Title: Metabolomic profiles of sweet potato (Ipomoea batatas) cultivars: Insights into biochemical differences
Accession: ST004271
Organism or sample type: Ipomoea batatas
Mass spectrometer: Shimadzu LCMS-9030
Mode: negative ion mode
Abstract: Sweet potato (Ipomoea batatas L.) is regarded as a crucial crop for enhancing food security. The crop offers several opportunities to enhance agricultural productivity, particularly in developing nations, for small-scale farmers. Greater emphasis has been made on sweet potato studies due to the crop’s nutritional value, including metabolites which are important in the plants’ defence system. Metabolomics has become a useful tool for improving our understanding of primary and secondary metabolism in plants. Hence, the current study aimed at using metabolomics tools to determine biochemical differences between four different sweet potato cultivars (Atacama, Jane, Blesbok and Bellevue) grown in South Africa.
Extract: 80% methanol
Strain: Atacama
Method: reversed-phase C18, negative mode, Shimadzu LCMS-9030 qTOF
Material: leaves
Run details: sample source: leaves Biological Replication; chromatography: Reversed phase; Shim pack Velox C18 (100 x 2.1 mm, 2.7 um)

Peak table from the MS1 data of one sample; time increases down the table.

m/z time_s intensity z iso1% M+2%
421.5929 447 1.3e3 - - -
421.6238 447 1.5e3 - - -
422.4863 447 1.1e3 - - -
540.1366 447 4.0e3 - - -
909.5289 447 1.6e3 1 55 -
422.5890 447 1.3e3 3 73 -
582.0790 448 1.4e3 - - -
445.5386 448 1.3e3 - - -
422.5354 448 1.3e3 - - -
446.9573 448 1.1e3 - - -
422.5111 448 1.0e3 3 105 -
447.1462 448 3.7e3 - - -
448.4405 448 2.4e3 - - -
422.7937 448 1.6e3 - - -
280.1456 448 1.3e3 - - -
445.5842 448 1.1e3 - - -
519.1681 448 2.0e3 - - -
421.7938 448 1.7e3 - - -
561.1936 448 2.4e3 1 44 -
421.7481 448 2.2e3 - - -
421.5649 448 1.4e3 - - -
584.0759 448 1.3e3 - - -
422.7323 448 1.9e3 - - -
422.6805 448 1.9e3 - - -
422.7056 448 1.6e3 - - -
422.6326 448 1.4e3 - - -
422.6585 448 1.4e3 - - -
422.4604 448 1.3e3 - - -
423.0482 448 1.3e3 - - -
524.1673 448 9.6e2 - - -
969.6058 449 3.6e3 1 37 -
424.2450 449 3.2e3 - - -
589.1510 449 1.3e3 - - -
421.8810 449 1.3e3 - - -
422.1468 449 1.0e3 - - -
421.5389 449 9.8e2 - - -
447.1679 449 4.4e3 - - -
495.2737 449 2.5e3 1 29 -
446.9425 449 1.1e3 - - -
184.9808 449 1.1e3 - - -
562.1644 449 2.1e3 - - -
445.3464 449 1.5e3 - - -
422.7606 449 1.5e3 3 78 -
447.6379 450 2.2e3 - - -
421.1933 450 1.9e3 - - -
367.2858 450 1.5e3 - - -
520.2175 450 1.3e3 - - -
422.9532 450 1.1e3 - - -
575.1713 450 1.0e3 - - -
422.9863 450 9.6e2 - - -
280.1762 450 2.7e3 - - -
568.3529 450 1.1e3 - - -
819.5281 451 4.1e3 - - -
959.4672 451 1.3e3 - - -
421.6718 451 2.4e3 2 46 -
422.6080 451 1.2e3 - - -
421.8502 451 1.3e3 - - -
421.9002 451 1.3e3 - - -
561.1552 451 1.2e3 - - -
422.5627 451 1.4e3 3 49 -
638.2784 451 1.2e3 - - -
447.1678 452 3.9e3 - - -
447.2008 452 2.4e3 - - -
447.5672 452 1.6e3 - - -
510.2927 452 1.2e3 - - -
834.5165 452 1.1e3 - - -
353.2491 452 4.1e3 - - -
421.8034 452 1.7e3 - - -
503.2207 452 1.5e3 - - -
421.8805 452 1.3e3 - - -
490.2279 453 3.2e3 - - -
541.1954 453 1.5e3 - - -
421.8357 453 1.0e3 - - -
583.2270 453 3.5e3 - - -
421.1819 453 1.7e3 - - -
421.9402 453 1.0e3 - - -
354.2523 453 1.2e3 - - -
556.3183 453 1.1e3 - - -
421.1647 453 1.0e3 - - -
421.6956 454 2.0e3 - - -
433.3459 454 2.0e3 - - -
280.1718 454 1.3e3 - - -
447.1872 454 2.2e3 - - -
421.6629 454 1.8e3 - - -
479.1960 454 1.3e3 - - -
584.2301 454 1.3e3 - - -
447.9372 454 1.2e3 - - -
636.2577 454 1.2e3 - - -
421.7577 454 1.0e3 - - -
809.5002 455 1.4e3 - - -
497.2886 455 1.0e3 - - -
421.6383 455 9.9e2 - - -
447.7137 455 2.5e3 - - -
448.1645 455 2.0e3 - - -
684.4707 455 1.8e3 - - -
507.2099 455 1.1e3 - - -
448.2249 455 1.0e3 - - -
557.2121 455 2.4e3 1 27 -
367.2649 455 1.8e3 1 34 -
447.9787 455 1.3e3 - - -
816.5040 455 3.4e3 1 49 -
423.6892 455 1.0e3 - - -
810.5032 455 9.8e2 - - -
845.4972 456 2.5e3 1 49 -
421.7364 456 1.8e3 - - -
136.8915 456 2.7e3 - - -
635.2531 456 1.8e3 - - -
421.6642 456 1.7e3 - - -
872.5142 456 1.6e3 - - -
447.6180 456 1.5e3 - - -
400.1306 456 3.6e3 1 34 -
653.3026 456 3.5e3 1 46 -
447.7446 456 1.5e3 - - -
651.2158 456 1.5e3 - - -
867.4791 456 2.4e3 1 50 -
426.2612 456 1.9e3 - - -
421.3833 456 1.7e3 - - -
894.4987 456 1.4e3 - - -
256.1836 456 1.4e3 - - -
447.7646 456 1.2e3 - - -
423.9084 456 1.2e3 - - -
717.3775 456 1.1e3 - - -
625.2006 456 9.8e2 - - -
421.1709 456 1.1e3 - - -
424.7514 456 9.9e2 - - -
542.1490 457 1.7e3 - - -
421.5616 457 1.1e3 - - -
424.6077 457 9.6e2 3 52 -
716.3751 457 3.3e3 - - -
255.2332 457 3.2e3 1 19 -
399.1354 457 3.0e3 - - -
408.1616 457 2.6e3 1 39 -
627.2155 457 1.4e3 - - -
353.1429 457 1.1e3 - - -
560.2314 457 9.8e2 - - -
564.1781 457 1.5e3 1 47 -
504.3104 457 1.4e3 - - -
568.1760 457 1.4e3 - - -
423.6488 457 1.1e3 - - -
573.1851 457 1.1e3 - - -
506.1757 457 1.1e3 1 40 -
424.6992 457 1.0e3 2 46 -
377.1640 457 1.0e3 - - -
847.5118 457 1.9e3 1 44 -
423.8254 457 1.5e3 - - -
973.4793 457 1.2e3 - - -
568.1712 457 9.6e2 - - -
424.7255 458 1.1e3 2 34 -
424.5539 458 1.1e3 - - -
424.1904 458 1.1e3 - - -
421.3744 458 1.5e3 - - -
700.4028 458 1.4e3 - - -
466.1673 458 4.0e3 - - -
424.6769 458 1.1e3 - - -
424.5812 458 9.9e2 - - -
424.0329 458 1.4e3 2 50 -
447.4047 458 1.2e3 - - -
565.3353 458 1.1e3 - - -
423.8691 458 9.7e2 - - -
559.2281 458 3.0e3 - - -
651.2484 458 1.5e3 - - -
492.2436 459 3.7e3 1 23 -
423.7180 459 1.9e3 - - -
423.4008 459 1.4e3 - - -
591.1638 459 1.1e3 - - -
481.2108 459 2.1e3 - - -
577.1862 459 1.3e3 - - -
279.1637 459 2.1e3 - - -
396.8918 459 1.5e3 - - -
381.2807 459 1.4e3 - - -
473.2684 459 4.3e3 - - -
694.4552 460 1.0e3 - - -
820.5318 460 2.1e3 - - -
467.1696 460 1.6e3 - - -
447.3938 460 1.2e3 - - -
423.6018 460 1.1e3 - - -
474.2713 460 1.4e3 - - -
474.3103 460 1.1e3 - - -
423.2066 460 1.1e3 - - -
473.3073 461 2.3e3 - - -
833.5130 461 3.2e3 - - -
200.8587 461 1.4e3 - - -
559.3142 462 1.2e3 - - -
693.4516 462 1.9e3 - - -
721.3679 462 9.7e2 - - -
683.4672 462 3.8e3 - - -
844.5347 463 1.3e3 1 45 -
543.2112 463 1.7e3 - - -
521.2295 463 2.5e3 - - -
381.3013 463 1.3e3 - - -
255.1769 464 3.7e3 - - -
843.5317 464 2.2e3 - - -
583.3162 464 1.2e3 - - -
608.2608 464 9.7e2 - - -
607.2578 465 1.9e3 - - -
321.2112 465 1.1e3 - - -
683.2599 465 1.1e3 - - -
793.5161 465 1.0e3 - - -
663.2898 466 1.4e3 - - -
281.1538 467 1.2e3 - - -
873.5277 467 1.7e3 - - -
895.5107 467 1.8e3 1 46 -
589.1857 467 1.5e3 - - -
449.8255 467 1.2e3 - - -
450.6849 467 9.8e2 - - -
547.2454 467 2.4e3 1 29 -
569.2269 467 1.7e3 - - -
594.1920 467 9.6e2 - - -
449.7784 468 1.4e3 - - -
449.7215 468 1.2e3 - - -
449.6160 468 9.9e2 - - -
450.6374 468 9.8e2 - - -
899.5435 468 1.6e3 1 67 -
590.1946 468 1.5e3 - - -
597.1987 468 1.2e3 - - -
617.1813 468 1.2e3 1 59 -
547.1847 468 1.1e3 - - -
450.7096 468 1.0e3 - - -
550.1964 468 2.8e3 - - -
551.1955 468 1.8e3 - - -
585.2434 468 3.4e3 1 28 -
281.2487 468 2.6e3 - - -
921.5263 468 1.9e3 1 54 -
603.2018 468 1.2e3 1 43 -
449.6253 469 1.1e3 - - -
450.8415 469 9.6e2 - - -
450.7596 469 1.0e3 - - -
653.2305 470 1.3e3 - - -
507.2265 470 2.0e3 - - -
450.3971 470 1.2e3 - - -
450.8131 470 9.7e2 - - -
596.4016 470 1.4e3 - - -
194.9233 470 1.0e3 - - -
384.1615 471 2.6e3 1 37 -
652.4025 471 1.9e3 - - -
312.8364 472 1.1e3 - - -
653.4056 472 1.1e3 - - -
328.9041 472 1.0e3 - - -
625.3370 474 1.1e3 - - -
480.3105 475 3.2e3 - - -
511.3040 475 2.0e3 1 31 -
450.7855 476 1.1e3 - - -
449.4175 477 1.2e3 - - -
449.4239 478 1.2e3 - - -
382.1771 478 2.3e3 - - -
400.1487 478 2.1e3 1 37 -
961.6037 479 1.4e3 - - -
646.4283 479 2.6e3 1 59 -
466.3314 480 1.2e3 - - -
687.2452 480 1.0e3 - - -
620.4119 480 9.7e2 - - -
410.1771 480 2.8e3 1 43 -
396.8918 480 1.3e3 - - -
132.9231 481 4.1e3 - - -
192.9287 481 1.3e3 - - -
704.4343 481 2.9e3 1 64 -
101.9335 481 1.7e3 - - -
449.4160 481 1.0e3 - - -
146.9232 481 9.8e2 - - -
437.2680 481 2.0e3 - - -
949.5682 481 2.0e3 1 60 68
457.3728 481 1.3e3 - - -
841.5161 481 1.2e3 - - -
293.1766 481 1.1e3 - - -
535.3867 482 2.6e3 - - -
193.0507 482 1.6e3 - - -
265.1482 482 1.2e3 - - -
117.9281 482 1.9e3 - - -
311.1689 482 1.4e3 - - -
395.3177 482 2.0e3 - - -
145.9260 482 1.5e3 - - -
681.4514 482 1.3e3 - - -
672.4702 482 2.0e3 - - -
325.1847 482 2.0e3 - - -
836.6052 482 1.1e3 - - -
536.3884 483 1.1e3 - - -
671.4671 483 3.8e3 - - -
711.4895 483 2.0e3 - - -
281.1890 483 1.3e3 - - -
130.9439 484 3.8e3 - - -
846.6333 484 1.2e3 - - -
353.2493 484 1.4e3 - - -
477.2902 485 1.2e3 - - -
506.3261 485 1.1e3 - - -
489.2539 486 2.9e3 1 41 31
709.3377 486 1.8e3 - - -
517.2931 487 1.8e3 - - -
515.1209 487 2.2e3 1 27 -
659.2516 487 3.3e3 - - -
515.2456 487 3.1e3 - - -
559.2355 488 1.1e3 - - -
682.2357 488 9.8e2 - - -
613.2449 488 2.2e3 1 46 -
691.1879 488 1.3e3 1 53 -
660.2541 488 1.4e3 - - -
637.2687 488 1.3e3 - - -
627.2383 488 9.8e2 - - -
516.2491 489 1.0e3 - - -
516.1278 489 1.0e3 - - -
681.2329 489 2.8e3 - - -
739.1935 489 1.0e3 - - -
663.2910 492 1.3e3 - - -
403.2863 492 1.4e3 - - -
837.4852 498 1.1e3 - - -
857.5204 503 9.9e2 - - -
327.2909 507 2.3e3 - - -
341.2701 508 1.2e3 - - -
411.1849 508 9.8e2 - - -
779.5484 509 1.8e3 1 38 -
854.5636 509 1.2e3 1 50 -
452.2871 509 1.0e3 - - -
778.5460 510 4.2e3 - - -
312.2056 510 1.0e3 - - -
451.2838 510 3.4e3 - - -
231.9316 511 1.4e3 - - -
858.5103 511 1.3e3 - - -
840.4951 511 1.0e3 - - -
854.5636 512 1.2e3 - - -
875.5281 514 1.0e3 - - -
145.9263 514 1.3e3 - - -
412.1926 514 2.7e3 1 36 -
470.1986 515 4.0e3 1 38 -
651.4612 515 1.6e3 - - -
402.1640 516 2.3e3 1 33 39
650.4602 516 2.3e3 - - -
316.9484 516 1.0e3 - - -
384.1929 516 2.8e3 1 31 -
396.8917 517 1.0e3 - - -
859.5155 519 1.0e3 - - -
423.3484 520 1.8e3 1 40 -
478.3027 522 2.9e3 - - -
964.3951 524 2.5e3 1 28 82
145.9264 524 1.2e3 - - -
962.3965 525 2.1e3 - - -
706.4551 525 3.2e3 - - -
960.4000 525 1.2e3 - - -
998.3723 525 1.5e3 - - -
968.3905 525 1.1e3 - - -
737.4397 526 1.0e3 - - -
819.5315 527 1.3e3 - - -
515.3540 527 2.8e3 - - -
516.3575 528 1.3e3 - - -
998.3729 529 9.8e2 - - -
409.2044 533 2.1e3 - - -
341.3065 533 1.1e3 - - -
821.5433 534 1.3e3 1 63 -
605.2781 535 2.2e3 1 52 -
736.4940 537 3.6e3 - - -
737.4972 539 1.7e3 - - -
409.2360 539 1.4e3 - - -
809.5303 542 1.2e3 - - -
431.3173 543 3.9e3 1 31 -
145.9265 544 9.8e2 - - -
753.4703 552 2.2e3 - - -
692.4387 553 1.0e3 - - -
691.4359 553 2.0e3 - - -
687.4894 554 3.2e3 - - -
619.4228 560 1.9e3 - - -
609.3941 561 1.6e3 - - -
763.4550 562 1.0e3 - - -
423.3097 565 1.7e3 - - -
754.4747 566 1.1e3 - - -
817.5161 570 3.6e3 - - -
697.4770 570 2.1e3 - - -
145.9283 570 1.0e3 - - -
747.5033 571 1.3e3 - - -
748.4989 571 1.2e3 1 43 -
746.4993 571 2.4e3 - - -
757.5318 571 2.3e3 1 32 -
710.5226 571 1.7e3 - - -
842.4746 572 1.5e3 1 65 -
818.5194 572 2.2e3 1 58 -
145.9265 573 1.1e3 - - -
607.4223 575 1.7e3 - - -
597.3938 576 1.4e3 - - -
411.2215 581 1.3e3 - - -
479.3151 583 1.1e3 - - -
888.6807 584 1.2e3 - - -
457.3729 584 1.2e3 - - -
766.5262 585 1.0e3 - - -
776.5546 586 1.3e3 - - -
660.4706 593 2.5e3 - - -
145.9268 594 1.1e3 - - -
164.9570 600 1.0e3 - - -
835.5305 601 1.2e3 - - -
622.4421 601 1.1e3 - - -
621.4382 602 2.6e3 - - -
612.4127 602 1.6e3 - - -
824.5885 603 1.7e3 - - -
786.6117 603 2.4e3 - - -
611.4098 603 3.5e3 - - -
613.4082 603 1.6e3 - - -
675.3584 603 1.2e3 - - -
919.5665 604 1.3e3 - - -
369.3377 604 1.2e3 - - -
918.5636 605 1.8e3 - - -
822.5887 605 3.4e3 - - -
112.9852 605 2.0e3 - - -
834.6236 605 1.0e3 - - -
787.6152 606 1.3e3 - - -
